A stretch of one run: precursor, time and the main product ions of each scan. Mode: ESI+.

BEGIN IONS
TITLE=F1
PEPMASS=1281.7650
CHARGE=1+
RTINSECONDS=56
447.246 4
578.349 3
756.466 5
995.829 6
1164.677 5
1196.641 4
1248.094 8
1254.531 5
1254.617 3
1281.762 100
END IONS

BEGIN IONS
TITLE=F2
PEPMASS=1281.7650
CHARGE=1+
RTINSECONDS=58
829.483 3
1068.712 5
1081.647 2
1130.805 6
1236.700 1
1240.266 2
1261.942 7
1262.519 6
1270.382 15
1281.765 100
END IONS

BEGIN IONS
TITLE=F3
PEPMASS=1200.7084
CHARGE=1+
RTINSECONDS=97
500.278 2
757.432 1
988.919 2
1011.004 1
1019.334 1
1039.604 1
1082.625 1
1127.478 2
1200.708 100
END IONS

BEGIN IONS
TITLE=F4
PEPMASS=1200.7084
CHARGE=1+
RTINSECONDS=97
288.068 2
541.265 1
592.278 2
621.385 2
757.450 2
784.157 3
830.449 1
1101.365 2
1169.684 1
1200.708 100
END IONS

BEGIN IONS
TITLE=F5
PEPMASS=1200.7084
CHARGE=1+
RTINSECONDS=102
392.205 1
728.396 1
757.434 2
952.775 1
985.610 1
992.577 1
1150.668 1
1168.676 3
1169.681 2
1200.707 100
END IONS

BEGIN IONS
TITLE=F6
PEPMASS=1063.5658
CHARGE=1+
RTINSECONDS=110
234.067 10
509.260 8
548.300 9
708.829 8
715.397 15
716.388 12
742.275 12
1019.535 24
1020.552 9
1063.564 100
END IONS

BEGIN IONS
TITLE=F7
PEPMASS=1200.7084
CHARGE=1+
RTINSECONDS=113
741.157 3
758.265 2
953.044 2
1007.989 3
1047.584 4
1087.952 2
1168.658 2
1169.472 2
1180.657 2
1200.708 100
END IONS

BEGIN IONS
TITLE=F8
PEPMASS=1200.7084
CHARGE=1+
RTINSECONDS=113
758.447 7
822.855 6
823.321 8
1100.655 7
1168.687 10
1169.677 7
1170.683 9
1182.703 7
1183.695 8
1200.707 100
END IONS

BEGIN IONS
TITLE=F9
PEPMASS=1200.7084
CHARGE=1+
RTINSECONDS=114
208.130 8
303.971 6
484.254 5
525.272 2
571.274 3
591.307 3
640.376 3
827.326 4
905.538 4
1200.706 100
END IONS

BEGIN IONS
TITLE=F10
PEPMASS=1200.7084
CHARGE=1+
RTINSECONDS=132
203.072 1
912.831 2
953.572 1
985.598 1
995.878 2
996.866 2
1015.407 2
1129.638 1
1161.468 3
1200.706 100
END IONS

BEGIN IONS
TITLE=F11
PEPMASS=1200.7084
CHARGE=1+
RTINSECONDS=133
581.394 3
751.453 3
816.373 1
985.591 1
1006.337 2
1096.815 1
1100.646 2
1130.152 1
1187.000 1
1200.706 100
END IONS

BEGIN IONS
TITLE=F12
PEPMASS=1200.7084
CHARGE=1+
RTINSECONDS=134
758.446 1
955.320 2
997.843 1
1154.358 1
1169.674 1
1200.708 100
END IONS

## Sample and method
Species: Tunicata
Mass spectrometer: 6545 Q-TOF LC/MS
Study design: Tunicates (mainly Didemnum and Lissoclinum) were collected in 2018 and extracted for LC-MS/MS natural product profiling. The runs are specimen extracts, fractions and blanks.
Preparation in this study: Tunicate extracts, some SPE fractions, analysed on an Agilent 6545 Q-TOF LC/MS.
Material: tunicate
Method: Agilent 6545 Q-TOF LC/MS
Title: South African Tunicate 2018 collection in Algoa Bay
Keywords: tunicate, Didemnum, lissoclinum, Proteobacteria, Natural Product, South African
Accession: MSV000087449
